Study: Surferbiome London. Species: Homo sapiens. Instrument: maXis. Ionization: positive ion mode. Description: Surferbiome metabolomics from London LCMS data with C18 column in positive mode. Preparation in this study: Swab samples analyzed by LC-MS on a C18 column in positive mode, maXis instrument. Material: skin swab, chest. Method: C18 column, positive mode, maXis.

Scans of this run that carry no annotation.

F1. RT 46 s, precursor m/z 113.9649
|mass/charge|I(rel)|
|:---|:---|
|85.0678|7|
|90.9495|11|
|100.9459|4|
|103.0256|5|
|104.9493|7|
|110.0355|5|
|113.9649|100|

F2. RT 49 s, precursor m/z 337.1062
|mass/charge|I(rel)|
|:---|:---|
|155.0350|4|
|156.8695|4|
|159.1058|4|
|177.1097|5|
|204.0545|4|
|204.0870|4|
|237.0711|4|
|239.1477|5|
|244.9868|4|
|337.1058|100|

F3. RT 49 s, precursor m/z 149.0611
|mass/charge|I(rel)|
|:---|:---|
|101.0957|5|
|105.0351|15|
|106.0404|4|
|120.0129|5|
|129.0511|5|
|129.8903|5|
|132.0058|5|
|132.0469|5|
|137.1365|5|
|149.0610|100|

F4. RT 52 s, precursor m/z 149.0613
|mass/charge|I(rel)|
|:---|:---|
|90.9752|3|
|105.0346|18|
|107.0183|3|
|108.9912|4|
|113.0418|3|
|115.0522|4|
|116.0330|3|
|126.0407|4|
|135.0517|3|
|149.0613|100|

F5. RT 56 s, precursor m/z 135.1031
|mass/charge|I(rel)|
|:---|:---|
|81.0837|13|
|86.0625|8|
|89.0160|15|
|89.0612|43|
|90.0618|9|
|116.0803|11|
|116.0995|15|
|117.0948|24|
|125.0052|12|
|135.1028|100|

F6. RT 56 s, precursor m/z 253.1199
|mass/charge|I(rel)|
|:---|:---|
|120.0828|10|
|129.0559|6|
|139.0521|16|
|145.0293|7|
|155.0278|7|
|208.0755|7|
|218.1223|7|
|219.2158|7|
|235.1098|11|
|253.1191|100|

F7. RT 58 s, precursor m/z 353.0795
|mass/charge|I(rel)|
|:---|:---|
|129.0557|75|
|130.0875|65|
|203.0632|69|
|206.0684|70|
|243.1051|67|
|257.1251|64|
|263.1042|64|
|293.1180|64|
|351.2134|89|
|353.0813|100|

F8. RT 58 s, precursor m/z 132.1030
|mass/charge|I(rel)|
|:---|:---|
|85.0658|23|
|86.0980|65|
|87.1020|16|
|97.0680|30|
|106.8703|17|
|113.0603|73|
|114.0631|25|
|115.0773|94|
|132.1032|100|

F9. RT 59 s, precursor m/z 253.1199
|mass/charge|I(rel)|
|:---|:---|
|93.0767|9|
|139.0506|10|
|166.0906|15|
|185.1492|10|
|187.0638|10|
|210.0368|11|
|228.1702|11|
|230.1231|11|
|235.1038|17|
|253.1185|100|

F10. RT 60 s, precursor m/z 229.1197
|mass/charge|I(rel)|
|:---|:---|
|91.0569|9|
|105.0349|18|
|118.0885|14|
|149.0614|100|
|150.0633|23|
|151.0758|11|
|169.0872|22|
|183.1148|30|
|211.0997|29|
|229.1192|49|

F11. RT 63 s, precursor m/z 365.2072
|mass/charge|I(rel)|
|:---|:---|
|146.0613|9|
|159.0942|5|
|167.0704|5|
|183.0993|10|
|188.0722|100|
|189.0750|19|
|205.0983|81|
|206.1028|8|
|209.1359|5|
|233.0787|11|

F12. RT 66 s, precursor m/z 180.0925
|mass/charge|I(rel)|
|:---|:---|
|97.1027|13|
|109.0433|13|
|126.1034|12|
|144.1083|33|
|161.8484|12|
|162.0870|14|
|167.0512|14|
|171.0848|100|
|172.0858|14|
|180.0925|38|

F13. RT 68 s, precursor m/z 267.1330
|mass/charge|I(rel)|
|:---|:---|
|95.0779|11|
|114.0922|10|
|132.1007|13|
|143.0370|10|
|143.1047|23|
|180.0889|19|
|194.0885|10|
|195.0340|10|
|204.1170|10|
|267.1328|100|

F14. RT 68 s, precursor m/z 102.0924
|mass/charge|I(rel)|
|:---|:---|
|79.0215|13|
|88.0233|21|
|88.0395|3|
|102.0926|100|

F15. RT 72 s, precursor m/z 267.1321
|mass/charge|I(rel)|
|:---|:---|
|86.0975|14|
|127.0762|14|
|135.0957|14|
|143.1046|15|
|166.0874|16|
|191.1120|14|
|207.0992|18|
|219.0597|14|
|232.1434|14|
|267.1321|100|

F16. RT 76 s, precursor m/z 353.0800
|mass/charge|I(rel)|
|:---|:---|
|114.0933|100|
|163.0783|65|
|179.0686|30|
|181.0839|47|
|195.0639|46|
|197.0767|33|
|201.1079|36|
|239.1020|31|
|239.1288|39|
|353.0829|34|

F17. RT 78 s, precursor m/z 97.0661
|mass/charge|I(rel)|
|:---|:---|
|81.0354|13|
|97.0661|100|

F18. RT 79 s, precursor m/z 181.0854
|mass/charge|I(rel)|
|:---|:---|
|93.0575|5|
|119.0871|4|
|121.0650|4|
|125.0610|4|
|135.1188|5|
|137.0412|4|
|153.1573|4|
|165.1303|5|
|179.1292|5|
|181.0858|100|

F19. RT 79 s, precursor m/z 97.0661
|mass/charge|I(rel)|
|:---|:---|
|75.1101|4|
|83.7109|19|
|86.4724|15|
|97.0657|100|

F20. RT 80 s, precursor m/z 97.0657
|mass/charge|I(rel)|
|:---|:---|
|97.0046|12|
|97.0646|100|
|97.1006|16|
|97.2456|17|
|97.4319|9|

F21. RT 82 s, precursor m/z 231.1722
|mass/charge|I(rel)|
|:---|:---|
|97.0635|8|
|114.0938|9|
|118.0914|7|
|128.0305|8|
|132.1038|11|
|141.0968|7|
|144.9647|8|
|153.0945|7|
|169.0819|7|
|231.1723|100|

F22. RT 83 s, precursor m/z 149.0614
|mass/charge|I(rel)|
|:---|:---|
|89.9261|2|
|97.9913|2|
|98.9904|3|
|102.1360|2|
|105.0351|30|
|106.0396|4|
|111.0411|2|
|129.9563|3|
|137.0228|3|
|149.0617|100|

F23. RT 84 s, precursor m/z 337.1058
|mass/charge|I(rel)|
|:---|:---|
|99.0497|4|
|133.0886|4|
|166.0788|4|
|170.0837|5|
|181.0858|33|
|195.0511|4|
|223.0959|5|
|225.1090|9|
|267.1603|4|
|337.1065|100|

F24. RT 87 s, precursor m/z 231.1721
|mass/charge|I(rel)|
|:---|:---|
|100.0732|10|
|105.0340|10|
|125.1031|11|
|125.1187|10|
|132.1040|10|
|145.0150|10|
|155.0759|11|
|170.1164|15|
|215.0710|11|
|231.1737|100|

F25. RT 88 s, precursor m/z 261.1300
|mass/charge|I(rel)|
|:---|:---|
|102.0556|10|
|137.0600|7|
|156.1139|8|
|184.1026|9|
|207.1400|11|
|215.0243|8|
|220.0782|8|
|225.1149|9|
|243.0338|11|
|261.1295|100|

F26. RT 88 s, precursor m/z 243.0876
|mass/charge|I(rel)|
|:---|:---|
|140.0481|46|
|149.0968|34|
|155.0726|71|
|165.0565|36|
|179.0646|32|
|180.0438|39|
|181.0502|100|
|193.0500|41|
|225.0779|47|
|243.0878|81|

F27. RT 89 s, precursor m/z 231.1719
|mass/charge|I(rel)|
|:---|:---|
|118.0885|31|
|132.1064|20|
|149.0633|19|
|149.1008|19|
|159.9094|19|
|170.1193|35|
|178.0560|19|
|195.1005|31|
|213.1155|35|
|231.1700|100|

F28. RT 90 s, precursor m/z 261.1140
|mass/charge|I(rel)|
|:---|:---|
|87.0482|63|
|93.9763|71|
|102.0566|90|
|125.0981|84|
|172.0659|88|
|207.1398|71|
|209.1209|93|
|220.0820|100|
|227.1575|90|
|244.1693|68|

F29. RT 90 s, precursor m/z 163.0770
|mass/charge|I(rel)|
|:---|:---|
|85.9997|18|
|89.0627|20|
|93.0555|19|
|99.0819|46|
|105.0358|53|
|117.0916|29|
|145.0918|25|
|151.0537|18|
|153.0539|18|
|163.0777|100|

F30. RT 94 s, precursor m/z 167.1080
|mass/charge|I(rel)|
|:---|:---|
|93.0728|33|
|107.0875|31|
|109.0696|30|
|111.0450|31|
|111.0848|31|
|120.0827|31|
|123.0801|48|
|158.0470|33|
|163.0303|42|
|167.1100|100|

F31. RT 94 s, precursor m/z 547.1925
|mass/charge|I(rel)|
|:---|:---|
|117.0782|5|
|149.0610|7|
|231.1730|10|
|233.0792|15|
|234.0899|6|
|331.1024|8|
|337.1069|100|
|338.1110|25|
|341.1022|6|
|365.1322|7|

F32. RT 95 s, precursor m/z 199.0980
|mass/charge|I(rel)|
|:---|:---|
|99.0485|71|
|109.0643|46|
|129.0919|53|
|140.0468|96|
|141.0871|88|
|163.0769|55|
|165.0631|53|
|180.0616|43|
|181.0870|100|
|199.0986|77|

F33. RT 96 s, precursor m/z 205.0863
|mass/charge|I(rel)|
|:---|:---|
|92.0592|24|
|105.0390|24|
|143.1084|37|
|147.0433|31|
|153.0392|26|
|169.0840|43|
|169.1193|26|
|187.0974|30|
|188.0737|27|
|205.0848|100|

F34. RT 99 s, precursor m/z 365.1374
|mass/charge|I(rel)|
|:---|:---|
|121.1022|20|
|132.1064|20|
|145.0172|19|
|167.0708|31|
|205.0927|31|
|213.1306|23|
|251.1265|23|
|267.0560|19|
|288.1399|23|
|365.1376|100|

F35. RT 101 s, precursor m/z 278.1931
|mass/charge|I(rel)|
|:---|:---|
|98.0609|20|
|138.0414|22|
|154.0542|24|
|165.0607|20|
|183.0751|22|
|208.1421|25|
|212.0816|22|
|227.1236|21|
|263.1400|20|
|278.1917|100|

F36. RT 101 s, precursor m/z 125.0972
|mass/charge|I(rel)|
|:---|:---|
|79.0559|27|
|81.0712|28|
|84.9668|32|
|88.9353|30|
|97.0657|33|
|99.0061|25|
|102.9724|28|
|107.0869|48|
|108.0430|27|
|125.0972|100|

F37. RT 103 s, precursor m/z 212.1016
|mass/charge|I(rel)|
|:---|:---|
|105.0341|44|
|106.0358|5|
|119.0828|4|
|123.0451|3|
|149.0612|100|
|150.0655|13|
|169.0846|6|
|170.1166|3|
|177.0938|4|
|195.0734|4|

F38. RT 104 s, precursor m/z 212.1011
|mass/charge|I(rel)|
|:---|:---|
|105.0346|38|
|106.0365|4|
|149.0609|100|
|149.0914|3|
|150.0637|11|
|153.0918|4|
|178.1356|3|
|191.0648|3|
|193.1255|3|
|195.1011|3|

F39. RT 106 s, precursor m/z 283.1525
|mass/charge|I(rel)|
|:---|:---|
|95.0877|17|
|114.0921|40|
|133.0861|16|
|241.1378|18|
|247.1376|21|
|249.1567|17|
|261.1346|18|
|265.1492|18|
|274.1057|16|
|283.1537|100|

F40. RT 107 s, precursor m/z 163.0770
|mass/charge|I(rel)|
|:---|:---|
|105.0347|73|
|105.0656|20|
|109.0993|18|
|121.0410|21|
|137.0956|40|
|140.0408|15|
|145.0843|17|
|146.0532|15|
|147.0929|23|
|163.0782|100|

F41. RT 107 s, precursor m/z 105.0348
|mass/charge|I(rel)|
|:---|:---|
|102.1539|17|
|105.0351|100|

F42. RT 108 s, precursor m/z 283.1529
|mass/charge|I(rel)|
|:---|:---|
|99.0457|25|
|107.0863|17|
|109.0681|22|
|114.0935|29|
|189.0292|18|
|189.1194|18|
|223.0924|24|
|243.0960|19|
|247.8643|17|
|283.1552|100|

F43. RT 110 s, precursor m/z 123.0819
|mass/charge|I(rel)|
|:---|:---|
|95.0469|15|
|95.0863|24|
|96.0554|11|
|100.1147|9|
|101.0357|19|
|102.0373|18|
|105.0328|15|
|105.0715|26|
|116.1464|20|
|123.0819|100|

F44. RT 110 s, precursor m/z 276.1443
|mass/charge|I(rel)|
|:---|:---|
|116.0325|37|
|159.0919|66|
|162.0394|100|
|167.1047|28|
|184.0732|35|
|202.0886|39|
|205.0951|44|
|212.0627|30|
|243.1203|31|
|259.1679|39|

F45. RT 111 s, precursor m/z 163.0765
|mass/charge|I(rel)|
|:---|:---|
|100.9938|18|
|105.0341|65|
|105.0512|23|
|120.0848|17|
|123.0899|17|
|124.0224|16|
|127.0761|16|
|139.0544|18|
|140.0383|20|
|163.0772|100|

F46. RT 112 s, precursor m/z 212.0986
|mass/charge|I(rel)|
|:---|:---|
|93.0728|4|
|105.0343|42|
|106.0379|11|
|125.0606|4|
|135.1164|4|
|149.0609|100|
|150.0626|10|
|175.0790|4|
|195.1025|4|
|202.0813|4|

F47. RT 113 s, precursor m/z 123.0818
|mass/charge|I(rel)|
|:---|:---|
|78.9906|28|
|79.0206|41|
|88.0284|35|
|91.0246|36|
|95.0471|32|
|95.0897|33|
|105.0350|25|
|105.0724|35|
|111.0389|27|
|123.0796|100|

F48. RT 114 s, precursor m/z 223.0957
|mass/charge|I(rel)|
|:---|:---|
|143.1078|19|
|149.0624|12|
|149.1019|13|
|157.0515|14|
|176.0791|15|
|178.0534|12|
|187.0285|11|
|205.1593|13|
|211.0955|14|
|223.0963|100|

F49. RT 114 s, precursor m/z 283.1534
|mass/charge|I(rel)|
|:---|:---|
|99.0465|14|
|114.1033|11|
|145.0651|12|
|166.1299|8|
|206.2141|10|
|213.0814|10|
|225.1184|11|
|265.1431|18|
|266.1020|9|
|283.1527|100|

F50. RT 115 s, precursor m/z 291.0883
|mass/charge|I(rel)|
|:---|:---|
|123.0454|47|
|139.0408|100|
|140.0437|8|
|147.0453|13|
|151.0404|3|
|165.0562|25|
|169.0513|9|
|207.0665|15|
|273.0784|6|
|291.0880|73|

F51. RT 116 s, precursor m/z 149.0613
|mass/charge|I(rel)|
|:---|:---|
|97.0692|4|
|99.0811|8|
|105.0351|16|
|106.0396|5|
|117.1042|4|
|126.0718|5|
|131.1143|4|
|132.0035|4|
|135.0470|4|
|149.0609|100|

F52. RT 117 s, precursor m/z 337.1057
|mass/charge|I(rel)|
|:---|:---|
|117.0673|6|
|153.1005|7|
|169.0504|15|
|171.0982|7|
|186.0914|6|
|223.0981|8|
|243.0212|7|
|247.1508|6|
|317.1525|11|
|337.1057|100|

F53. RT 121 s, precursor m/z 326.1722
|mass/charge|I(rel)|
|:---|:---|
|110.0738|11|
|114.0921|7|
|167.0670|8|
|262.1617|7|
|265.1560|10|
|280.1672|70|
|281.1436|6|
|281.1679|19|
|282.1821|6|
|326.1721|100|

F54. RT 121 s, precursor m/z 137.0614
|mass/charge|I(rel)|
|:---|:---|
|91.1137|8|
|94.0728|6|
|95.0509|6|
|109.0993|7|
|111.0577|6|
|118.0633|7|
|120.0479|6|
|122.0337|8|
|122.0513|7|
|137.0614|100|

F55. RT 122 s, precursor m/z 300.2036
|mass/charge|I(rel)|
|:---|:---|
|89.0610|7|
|133.0871|15|
|137.0620|15|
|177.1133|10|
|181.0641|3|
|281.1408|4|
|283.1779|100|
|284.1807|12|
|285.1829|4|
|300.2025|3|

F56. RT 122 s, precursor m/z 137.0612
|mass/charge|I(rel)|
|:---|:---|
|91.0587|5|
|91.1194|5|
|94.0429|9|
|107.0863|5|
|118.0676|6|
|119.0524|5|
|120.0457|8|
|122.0350|11|
|123.0431|6|
|137.0607|100|

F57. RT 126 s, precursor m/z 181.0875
|mass/charge|I(rel)|
|:---|:---|
|95.0498|31|
|99.0475|28|
|105.0349|18|
|111.0837|19|
|117.0701|18|
|123.0083|18|
|123.0836|36|
|125.0593|17|
|165.0959|45|
|181.0871|100|

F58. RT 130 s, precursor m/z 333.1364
|mass/charge|I(rel)|
|:---|:---|
|105.0351|9|
|137.0608|55|
|138.0638|8|
|149.0617|100|
|150.0652|17|
|167.0720|70|
|168.0725|8|
|243.1029|7|
|288.1002|8|
|303.1221|8|

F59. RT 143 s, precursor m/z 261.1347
|mass/charge|I(rel)|
|:---|:---|
|95.0869|12|
|123.0819|60|
|124.0859|12|
|141.0914|14|
|151.0770|30|
|169.0877|23|
|187.0986|17|
|243.1250|100|
|244.1277|13|
|245.1422|14|

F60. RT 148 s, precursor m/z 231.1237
|mass/charge|I(rel)|
|:---|:---|
|111.0796|78|
|139.0778|45|
|157.0872|46|
|177.0930|45|
|184.1708|67|
|195.1003|51|
|197.1188|82|
|213.1141|99|
|215.1291|73|
|231.1236|100|

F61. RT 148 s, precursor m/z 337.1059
|mass/charge|I(rel)|
|:---|:---|
|93.0574|9|
|139.0567|7|
|159.1108|10|
|207.1010|9|
|242.1358|8|
|289.1495|8|
|300.1641|9|
|318.1601|8|
|318.2043|9|
|337.1062|100|

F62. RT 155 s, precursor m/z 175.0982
|mass/charge|I(rel)|
|:---|:---|
|83.0863|6|
|95.0854|2|
|111.0822|16|
|113.0977|3|
|129.0913|5|
|131.1075|2|
|139.0766|8|
|157.0880|100|
|158.0908|9|
|175.0985|87|

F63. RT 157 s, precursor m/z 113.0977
|mass/charge|I(rel)|
|:---|:---|
|78.0043|7|
|81.9380|10|
|84.0933|10|
|89.0741|9|
|95.0853|100|
|96.0891|25|
|100.9940|9|
|113.0965|58|

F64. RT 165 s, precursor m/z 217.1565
|mass/charge|I(rel)|
|:---|:---|
|87.0566|11|
|95.0864|16|
|113.0971|22|
|121.1028|17|
|139.1139|63|
|140.1165|8|
|156.1399|7|
|157.1240|100|
|158.1270|10|
|217.1561|61|

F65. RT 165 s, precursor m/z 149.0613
|mass/charge|I(rel)|
|:---|:---|
|100.0373|6|
|105.0333|41|
|105.0598|6|
|106.0357|10|
|108.0553|6|
|131.0007|7|
|137.0692|7|
|138.1675|9|
|146.1037|7|
|149.0610|100|

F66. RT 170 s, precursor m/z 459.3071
|mass/charge|I(rel)|
|:---|:---|
|139.1129|37|
|143.1099|26|
|157.1242|15|
|217.1561|100|
|218.1600|23|
|239.1377|24|
|241.0702|27|
|241.1029|22|
|243.1605|83|
|244.1671|17|

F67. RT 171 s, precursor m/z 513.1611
|mass/charge|I(rel)|
|:---|:---|
|137.0597|5|
|171.0651|6|
|181.0515|100|
|182.0541|9|
|199.0616|10|
|217.1546|3|
|295.1679|20|
|296.1678|4|
|325.0930|9|
|343.1038|19|

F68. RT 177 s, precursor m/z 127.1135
|mass/charge|I(rel)|
|:---|:---|
|82.0659|10|
|83.0485|12|
|88.0640|11|
|97.0323|12|
|99.0458|10|
|99.9043|6|
|109.0268|12|
|109.1025|100|
|110.1068|13|
|127.1118|46|

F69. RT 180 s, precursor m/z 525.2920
|mass/charge|I(rel)|
|:---|:---|
|137.0602|25|
|171.1033|14|
|181.0495|28|
|227.1282|37|
|245.1411|100|
|246.1410|15|
|263.1501|29|
|267.1577|27|
|285.1320|14|
|327.1604|31|

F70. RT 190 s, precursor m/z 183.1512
|mass/charge|I(rel)|
|:---|:---|
|98.9872|2|
|141.9611|3|
|155.0704|3|
|156.1403|100|
|157.1428|14|
|160.0562|2|
|165.0932|5|
|167.1071|3|
|175.0786|3|
|183.1517|85|

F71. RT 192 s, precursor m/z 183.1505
|mass/charge|I(rel)|
|:---|:---|
|97.0657|10|
|99.0846|6|
|125.0593|7|
|137.1379|6|
|156.1405|100|
|157.1419|11|
|165.0925|14|
|166.0927|5|
|167.1432|5|
|183.1514|95|

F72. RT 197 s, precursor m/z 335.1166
|mass/charge|I(rel)|
|:---|:---|
|105.0344|37|
|149.0601|16|
|150.0641|20|
|160.9908|19|
|173.1015|8|
|176.0724|10|
|230.0717|100|
|232.0663|10|
|267.0553|11|
|285.0647|8|

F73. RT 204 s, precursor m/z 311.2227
|mass/charge|I(rel)|
|:---|:---|
|93.0716|54|
|99.0458|79|
|127.1123|54|
|133.1007|56|
|167.1417|88|
|189.1266|56|
|275.2041|69|
|293.1758|59|
|293.2115|100|
|295.1918|69|

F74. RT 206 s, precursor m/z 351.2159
|mass/charge|I(rel)|
|:---|:---|
|109.0666|6|
|168.0931|5|
|184.0741|5|
|203.1351|9|
|294.1649|5|
|315.1788|5|
|333.2101|8|
|349.1683|11|
|349.1983|9|
|351.2160|100|

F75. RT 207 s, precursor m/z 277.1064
|mass/charge|I(rel)|
|:---|:---|
|107.0863|5|
|139.1131|3|
|160.0426|4|
|175.1080|5|
|224.1347|4|
|232.1680|7|
|233.1819|4|
|241.1447|5|
|265.1234|4|
|277.1072|100|

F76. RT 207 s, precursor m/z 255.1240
|mass/charge|I(rel)|
|:---|:---|
|105.0354|7|
|141.0929|9|
|149.0610|100|
|149.0936|5|
|150.0656|6|
|169.0887|22|
|179.1087|6|
|209.1535|10|
|219.1381|5|
|239.1273|7|

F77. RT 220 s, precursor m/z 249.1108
|mass/charge|I(rel)|
|:---|:---|
|93.0716|4|
|95.0508|6|
|96.1041|5|
|151.0366|4|
|161.0726|4|
|189.0891|5|
|215.1464|5|
|231.1325|7|
|231.1758|7|
|249.1119|100|

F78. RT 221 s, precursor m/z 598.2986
|mass/charge|I(rel)|
|:---|:---|
|86.0964|2|
|125.0020|2|
|167.0721|5|
|184.0749|100|
|185.0788|8|
|209.0805|2|
|307.1728|3|
|595.3494|2|
|596.3489|2|
|598.2993|46|

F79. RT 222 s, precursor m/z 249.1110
|mass/charge|I(rel)|
|:---|:---|
|137.1319|21|
|157.1038|30|
|162.0784|13|
|163.1126|17|
|165.0759|13|
|192.0750|13|
|203.1765|13|
|215.1489|14|
|236.1020|14|
|249.1113|100|

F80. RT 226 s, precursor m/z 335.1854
|mass/charge|I(rel)|
|:---|:---|
|111.0445|9|
|125.0995|7|
|149.0606|8|
|150.0639|15|
|155.1066|6|
|184.0787|5|
|299.1924|12|
|333.1766|12|
|333.2043|12|
|335.1836|100|

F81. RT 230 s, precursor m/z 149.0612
|mass/charge|I(rel)|
|:---|:---|
|105.0351|21|
|106.0357|2|
|108.0987|2|
|121.0760|2|
|149.0615|100|

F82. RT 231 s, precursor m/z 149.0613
|mass/charge|I(rel)|
|:---|:---|
|95.0489|2|
|105.0354|21|
|106.0378|3|
|116.0608|2|
|121.0627|2|
|131.0895|2|
|135.0287|3|
|135.0933|2|
|136.0423|3|
|149.0611|100|

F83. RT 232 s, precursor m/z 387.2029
|mass/charge|I(rel)|
|:---|:---|
|125.0636|47|
|125.0966|46|
|183.1052|44|
|199.1315|46|
|227.1273|61|
|251.1640|43|
|293.2067|45|
|351.2202|38|
|353.2294|45|
|387.2013|100|

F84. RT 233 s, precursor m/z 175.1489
|mass/charge|I(rel)|
|:---|:---|
|94.9656|31|
|99.0297|38|
|106.0458|47|
|119.0869|82|
|125.0651|41|
|151.0439|34|
|152.0779|31|
|157.1037|32|
|164.0915|34|
|175.1490|100|

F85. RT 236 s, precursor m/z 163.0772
|mass/charge|I(rel)|
|:---|:---|
|93.8993|1|
|102.9330|1|
|104.9800|1|
|105.0349|55|
|106.0372|5|
|119.8803|1|
|121.0684|1|
|121.1044|1|
|137.0598|1|
|163.0773|100|

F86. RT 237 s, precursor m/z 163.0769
|mass/charge|I(rel)|
|:---|:---|
|81.0334|3|
|94.0803|4|
|104.9961|4|
|105.0354|71|
|106.0364|7|
|107.0387|3|
|125.0960|3|
|147.0901|4|
|161.0548|4|
|163.0773|100|

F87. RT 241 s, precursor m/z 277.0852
|mass/charge|I(rel)|
|:---|:---|
|109.1014|21|
|121.1023|28|
|191.1506|22|
|201.1650|25|
|205.1223|27|
|232.2087|27|
|259.1523|30|
|259.2014|24|
|260.2079|47|
|277.0843|100|

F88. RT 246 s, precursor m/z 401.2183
|mass/charge|I(rel)|
|:---|:---|
|97.1038|15|
|111.0824|14|
|125.0975|19|
|157.0878|17|
|171.1021|22|
|213.1117|20|
|227.1269|13|
|383.2043|19|
|385.2214|14|
|401.2189|100|

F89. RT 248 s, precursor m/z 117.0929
|mass/charge|I(rel)|
|:---|:---|
|116.0739|31|
|116.0953|47|
|117.0698|58|
|117.0891|100|

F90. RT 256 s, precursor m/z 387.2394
|mass/charge|I(rel)|
|:---|:---|
|165.0914|59|
|229.1471|53|
|269.1754|35|
|351.2143|69|
|353.2316|28|
|368.2369|29|
|369.2489|39|
|385.2208|39|
|385.2531|36|
|387.2390|100|

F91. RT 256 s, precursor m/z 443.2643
|mass/charge|I(rel)|
|:---|:---|
|99.0438|54|
|109.0641|53|
|193.1201|53|
|233.0785|71|
|389.2682|63|
|409.2594|75|
|427.2758|62|
|428.2447|57|
|441.2123|56|
|443.2619|100|

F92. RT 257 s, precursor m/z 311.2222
|mass/charge|I(rel)|
|:---|:---|
|125.0967|94|
|139.0755|91|
|149.0625|83|
|209.1201|95|
|211.1722|89|
|275.2034|83|
|277.1823|95|
|277.2146|82|
|293.1773|96|
|293.2136|100|

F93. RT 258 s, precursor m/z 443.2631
|mass/charge|I(rel)|
|:---|:---|
|107.0843|51|
|131.0861|45|
|233.0802|91|
|327.2039|46|
|391.2399|45|
|393.2682|44|
|405.2682|44|
|407.2451|90|
|409.2563|55|
|443.2625|100|

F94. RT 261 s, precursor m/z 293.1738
|mass/charge|I(rel)|
|:---|:---|
|99.0812|77|
|107.0884|82|
|123.0412|47|
|127.1088|47|
|153.0926|76|
|217.1621|40|
|275.2030|67|
|277.1783|46|
|277.2169|52|
|293.1718|100|

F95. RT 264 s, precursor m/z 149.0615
|mass/charge|I(rel)|
|:---|:---|
|105.0345|26|
|105.0503|4|
|106.0408|5|
|108.0554|4|
|121.1037|3|
|127.1637|5|
|135.9336|3|
|142.0405|5|
|142.9256|3|
|149.0614|100|

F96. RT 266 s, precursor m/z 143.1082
|mass/charge|I(rel)|
|:---|:---|
|84.9594|6|
|84.9723|6|
|85.0658|6|
|97.1036|6|
|107.0842|11|
|108.0904|7|
|125.0651|7|
|125.0997|9|
|126.0987|10|
|143.1081|100|

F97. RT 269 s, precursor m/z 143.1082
|mass/charge|I(rel)|
|:---|:---|
|85.9224|20|
|97.0674|23|
|97.1065|18|
|105.9865|19|
|107.0842|18|
|125.0563|18|
|125.0992|100|
|125.9852|34|
|126.0608|21|
|143.1092|86|

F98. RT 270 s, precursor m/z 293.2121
|mass/charge|I(rel)|
|:---|:---|
|93.0728|64|
|123.0812|48|
|124.0955|45|
|135.0771|54|
|141.0871|46|
|149.0959|58|
|153.0919|48|
|165.0894|86|
|275.2052|100|
|293.2136|90|

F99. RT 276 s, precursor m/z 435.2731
|mass/charge|I(rel)|
|:---|:---|
|167.1073|5|
|171.1022|4|
|227.1299|12|
|229.1416|12|
|245.1442|4|
|399.2351|9|
|417.2658|5|
|433.2249|8|
|433.2570|21|
|435.2719|100|

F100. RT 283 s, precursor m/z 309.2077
|mass/charge|I(rel)|
|:---|:---|
|99.0443|83|
|151.1140|54|
|193.1185|66|
|273.1754|52|
|275.2043|55|
|289.1835|77|
|291.1979|81|
|293.2089|100|
|307.1824|70|
|309.2089|86|
